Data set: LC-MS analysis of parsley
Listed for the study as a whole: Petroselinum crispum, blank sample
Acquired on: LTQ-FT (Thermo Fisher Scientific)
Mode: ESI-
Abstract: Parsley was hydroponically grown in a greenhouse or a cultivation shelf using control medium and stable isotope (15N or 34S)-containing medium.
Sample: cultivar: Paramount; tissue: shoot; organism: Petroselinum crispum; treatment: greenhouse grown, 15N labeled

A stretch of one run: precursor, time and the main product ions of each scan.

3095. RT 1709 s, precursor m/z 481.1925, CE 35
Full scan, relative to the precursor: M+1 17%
# SMALL PEAKS [<15%]
179.0199, 196.9067, 199.0346, 239.0571, 253.0803, 265.2257, 281.1483, 283.1970, 297.0739, 309.1244, 312.8344, 325.2699, 327.2284, 335.2237, 359.1719, 363.1562, 365.1208, 368.7960, 371.1908, 377.0642, 391.2181, 395.4646, 403.0923, 419.1982, 428.9954, 435.0993, 437.0569, 445.0744, 447.1273, 464.2695
# MID-SIZE PEAKS [15-50%]
353.1025, 361.1431, 385.0152, 415.1648
# BIG PEAKS [>50%]
397.1014, 463.0424

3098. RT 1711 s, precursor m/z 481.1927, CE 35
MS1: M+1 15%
# SMALL PEAKS [<15%]
178.8829, 192.9904, 239.1665, 263.1013, 265.3290, 283.1387, 287.0428, 307.3294, 309.1078, 319.2305, 327.2033, 341.3396, 349.1796, 357.1490, 363.2320, 365.2564, 369.1176, 370.9570, 379.1640, 391.3194, 393.2482, 401.0311, 418.9064, 421.3394, 429.0624, 435.1420, 444.9577, 447.0605, 451.2849
# MID-SIZE PEAKS [15-50%]
353.1802, 361.1881, 385.1969, 397.1996, 415.1310, 437.1330
# BIG PEAKS [>50%]
462.9749

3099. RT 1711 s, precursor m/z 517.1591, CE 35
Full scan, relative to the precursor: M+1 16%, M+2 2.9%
# SMALL PEAKS [<15%]
306.1161, 323.1152, 324.2327, 419.1449, 420.2488, 458.2634, 464.1674, 481.2083, 482.1893
# MID-SIZE PEAKS [15-50%]
499.1691
# BIG PEAKS [>50%]
500.2230

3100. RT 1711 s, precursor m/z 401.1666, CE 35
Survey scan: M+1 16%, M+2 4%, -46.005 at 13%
# SMALL PEAKS [<15%]
181.0609, 209.0281, 303.2549, 357.1777, 383.2069
# MID-SIZE PEAKS [15-50%]
324.9342
# BIG PEAKS [>50%]
265.1457, 355.2651

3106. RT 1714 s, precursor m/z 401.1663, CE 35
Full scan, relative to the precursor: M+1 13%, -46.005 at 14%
# SMALL PEAKS [<15%]
209.1869, 239.0142, 249.0998, 279.0819, 309.0434, 357.3040, 365.1797, 383.0335
# MID-SIZE PEAKS [15-50%]
265.1341, 325.0493
# BIG PEAKS [>50%]
355.2571

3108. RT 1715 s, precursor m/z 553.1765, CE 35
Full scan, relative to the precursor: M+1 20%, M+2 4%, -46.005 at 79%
# SMALL PEAKS [<15%]
190.9662, 341.0332, 381.2824, 435.0916, 465.2995, 493.0103, 511.2568, 535.0271
# BIG PEAKS [>50%]
507.0877, 509.2729

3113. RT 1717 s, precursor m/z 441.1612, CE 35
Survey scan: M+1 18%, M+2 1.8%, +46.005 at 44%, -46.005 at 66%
# SMALL PEAKS [<15%]
130.9919, 194.9979, 244.9975, 275.0446, 281.3474, 286.9738, 291.1523, 303.1899, 324.8326, 353.3067, 379.1467, 381.2816, 426.3750
# MID-SIZE PEAKS [15-50%]
209.2409, 227.2421, 265.2941, 297.0306, 309.3354, 311.0632, 323.2638, 351.1077, 399.2917
# BIG PEAKS [>50%]
213.0762, 279.0493, 395.1102, 397.1938, 423.1146

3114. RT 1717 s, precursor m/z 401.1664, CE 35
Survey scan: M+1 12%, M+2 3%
# SMALL PEAKS [<15%]
146.8187, 181.1953, 208.9818, 221.0498, 238.9998, 249.2195, 279.0270, 357.1828, 383.0935
# MID-SIZE PEAKS [15-50%]
265.1344, 324.8627
# BIG PEAKS [>50%]
355.1908

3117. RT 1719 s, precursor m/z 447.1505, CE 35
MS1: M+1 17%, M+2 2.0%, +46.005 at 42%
# SMALL PEAKS [<15%]
233.1892, 353.1804
# MID-SIZE PEAKS [15-50%]
293.1457
# BIG PEAKS [>50%]
429.1554

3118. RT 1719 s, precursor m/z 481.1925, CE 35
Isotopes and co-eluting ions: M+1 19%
# SMALL PEAKS [<15%]
143.0941, 197.0777, 199.1044, 249.1680, 253.1543, 255.3000, 283.0044, 297.3493, 308.9755, 327.0756, 329.3549, 341.0764, 353.1700, 357.2813, 359.0558, 365.2159, 368.8522, 371.1895, 375.3138, 391.2698, 395.1123, 400.9635, 419.0970, 421.2673, 429.0415, 435.1492, 437.1290, 447.1209
# MID-SIZE PEAKS [15-50%]
178.9591, 361.1497, 363.2094, 385.2968, 397.1169, 415.1588, 444.9875
# BIG PEAKS [>50%]
463.0870

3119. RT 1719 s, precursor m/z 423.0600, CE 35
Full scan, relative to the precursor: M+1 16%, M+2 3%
# SMALL PEAKS [<15%]
119.0338, 163.0860, 181.0557, 243.0017, 343.1914, 357.9515, 375.7980, 379.1429
# MID-SIZE PEAKS [15-50%]
215.0619
# BIG PEAKS [>50%]
199.0057, 261.0189

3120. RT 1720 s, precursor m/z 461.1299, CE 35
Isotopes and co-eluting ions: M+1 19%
# SMALL PEAKS [<15%]
161.0043, 285.0408, 299.0080
# MID-SIZE PEAKS [15-50%]
443.1124
# BIG PEAKS [>50%]
417.1768

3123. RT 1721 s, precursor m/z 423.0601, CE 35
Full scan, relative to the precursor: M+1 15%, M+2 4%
# SMALL PEAKS [<15%]
118.9295, 163.0094, 181.0149, 242.9740, 343.2020, 376.0307
# MID-SIZE PEAKS [15-50%]
214.9604
# BIG PEAKS [>50%]
199.0123, 261.0540

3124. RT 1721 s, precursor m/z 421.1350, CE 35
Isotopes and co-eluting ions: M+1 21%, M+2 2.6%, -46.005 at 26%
# SMALL PEAKS [<15%]
213.1520, 225.0307, 233.0375, 241.1566, 259.0228, 262.9483, 285.2610, 305.0897, 323.0751, 327.1517, 333.2031, 341.3269, 356.4031, 361.1062, 366.9394, 377.0255, 389.0746
# MID-SIZE PEAKS [15-50%]
195.0282, 357.1071, 403.2401
# BIG PEAKS [>50%]
374.9310

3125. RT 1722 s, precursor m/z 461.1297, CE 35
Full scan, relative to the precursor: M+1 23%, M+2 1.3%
# SMALL PEAKS [<15%]
161.0004, 285.0921, 299.0714
# MID-SIZE PEAKS [15-50%]
443.1682
# BIG PEAKS [>50%]
417.2011

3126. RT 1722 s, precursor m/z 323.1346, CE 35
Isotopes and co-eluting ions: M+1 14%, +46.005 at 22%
# SMALL PEAKS [<15%]
95.0458, 103.0276, 125.1192, 128.9210, 144.9115, 148.9281, 156.9758, 172.9685, 201.0852, 237.0052, 238.8950, 260.9831, 271.1497, 276.8708, 279.1181, 281.2218, 295.1737, 308.1567
# MID-SIZE PEAKS [15-50%]
101.0363, 130.9283, 219.2447, 263.2109, 293.0827
# BIG PEAKS [>50%]
112.8793, 118.9089, 143.0786, 160.9961, 178.9755, 305.1901

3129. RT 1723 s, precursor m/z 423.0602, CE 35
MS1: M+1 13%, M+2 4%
# SMALL PEAKS [<15%]
119.0894, 181.1283, 242.9305, 303.1459, 343.1472, 376.1109, 379.1925
# MID-SIZE PEAKS [15-50%]
215.0797
# BIG PEAKS [>50%]
199.0111, 261.0311

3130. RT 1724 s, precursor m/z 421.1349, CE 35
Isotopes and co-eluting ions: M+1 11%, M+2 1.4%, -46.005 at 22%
# SMALL PEAKS [<15%]
145.1057, 149.0545, 160.0832, 167.0457, 195.0232, 214.9257, 216.0537, 222.9532, 237.1051, 255.1277, 259.1367, 289.1266, 293.1789, 304.7171, 309.1825, 319.1227, 337.3857, 359.2235, 367.3789, 373.0356, 385.2516, 407.2428
# MID-SIZE PEAKS [15-50%]
268.8072, 327.1623, 333.0400, 361.1570, 377.2596, 403.0934
# BIG PEAKS [>50%]
356.9476, 374.9621

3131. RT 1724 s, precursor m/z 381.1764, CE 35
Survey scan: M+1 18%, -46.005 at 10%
# SMALL PEAKS [<15%]
124.9018, 147.0581, 188.9500, 190.9689, 199.0922, 219.1440, 231.2665, 233.1202, 242.0172, 251.2014, 256.1475, 259.2250, 275.1308, 303.1904, 309.0628, 337.0145, 347.2467
# MID-SIZE PEAKS [15-50%]
241.1489, 256.9983, 363.2176
# BIG PEAKS [>50%]
335.2533

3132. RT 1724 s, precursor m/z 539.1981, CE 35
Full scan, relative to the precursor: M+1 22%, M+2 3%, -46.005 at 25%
# SMALL PEAKS [<15%]
379.2568, 410.9766, 431.2938, 475.1985, 479.1328, 496.3139, 497.1910, 523.1839, 532.7944
# BIG PEAKS [>50%]
495.1491

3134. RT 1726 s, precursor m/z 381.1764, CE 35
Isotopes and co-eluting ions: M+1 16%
# SMALL PEAKS [<15%]
145.0114, 200.9834, 203.1285, 213.2056, 218.9755, 257.0961, 275.1765, 290.9111, 303.2136, 309.3128, 319.1398, 329.1167, 339.2568, 347.1290
# MID-SIZE PEAKS [15-50%]
241.0941, 363.1566
# BIG PEAKS [>50%]
335.2682

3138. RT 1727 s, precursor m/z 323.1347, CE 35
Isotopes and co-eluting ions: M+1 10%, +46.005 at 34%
# SMALL PEAKS [<15%]
96.9600, 98.9672, 124.9306, 148.9959, 191.2165, 192.9888, 199.1849, 218.9832, 229.0296, 237.1006, 251.0545, 277.1638, 279.0607, 307.2982
# MID-SIZE PEAKS [15-50%]
101.0440, 118.9733, 130.9377, 263.2122, 281.1713, 293.0951
# BIG PEAKS [>50%]
143.0289, 161.0322, 179.0141, 305.1661

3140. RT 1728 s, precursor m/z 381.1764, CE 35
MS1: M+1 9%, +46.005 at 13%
# SMALL PEAKS [<15%]
144.9050, 147.1207, 181.0379, 193.1085, 217.1697, 250.9582, 274.9474, 277.1643, 283.3315, 309.2241, 322.9073, 329.0820, 336.9908
# MID-SIZE PEAKS [15-50%]
241.0366, 257.2011, 347.1302, 363.1601
# BIG PEAKS [>50%]
335.1135

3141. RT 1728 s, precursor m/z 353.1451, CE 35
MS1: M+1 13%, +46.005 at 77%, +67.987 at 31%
# SMALL PEAKS [<15%]
112.9749, 161.0500, 233.1022, 335.1982
# BIG PEAKS [>50%]
221.0605

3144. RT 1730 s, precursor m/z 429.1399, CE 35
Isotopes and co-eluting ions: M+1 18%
# SMALL PEAKS [<15%]
125.0256, 149.0053, 191.1397, 295.1529, 296.2524, 382.8482, 411.0945
# MID-SIZE PEAKS [15-50%]
233.1017
# BIG PEAKS [>50%]
293.1654

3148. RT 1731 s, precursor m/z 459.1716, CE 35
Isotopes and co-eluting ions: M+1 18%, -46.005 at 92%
# SMALL PEAKS [<15%]
293.0535, 341.2704, 415.3467, 441.2654
# BIG PEAKS [>50%]
413.2228

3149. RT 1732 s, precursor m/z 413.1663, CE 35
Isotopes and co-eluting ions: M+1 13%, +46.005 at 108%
# SMALL PEAKS [<15%]
125.0736, 233.0702, 293.1830
# MID-SIZE PEAKS [15-50%]
161.0113
# BIG PEAKS [>50%]
281.1212

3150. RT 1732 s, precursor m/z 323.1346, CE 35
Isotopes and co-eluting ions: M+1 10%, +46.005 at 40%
# SMALL PEAKS [<15%]
98.9399, 115.0918, 124.9288, 129.1682, 149.1523, 192.9748, 216.9335, 235.0419, 236.9933, 250.7715, 277.0157, 279.1061, 293.0327, 295.0093, 308.0597
# MID-SIZE PEAKS [15-50%]
100.9940, 119.0074, 130.9222, 263.1843, 305.2138
# BIG PEAKS [>50%]
112.9221, 143.0639, 160.9774, 178.9017

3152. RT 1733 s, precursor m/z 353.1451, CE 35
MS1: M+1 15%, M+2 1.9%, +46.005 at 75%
# SMALL PEAKS [<15%]
161.0397
# BIG PEAKS [>50%]
221.1116

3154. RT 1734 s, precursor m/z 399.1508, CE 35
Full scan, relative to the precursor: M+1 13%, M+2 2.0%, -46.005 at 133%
# SMALL PEAKS [<15%]
219.0332, 265.0895, 266.0972, 267.1116, 279.0777, 355.0727, 363.2112
# MID-SIZE PEAKS [15-50%]
237.0636, 381.1698
# BIG PEAKS [>50%]
353.2607
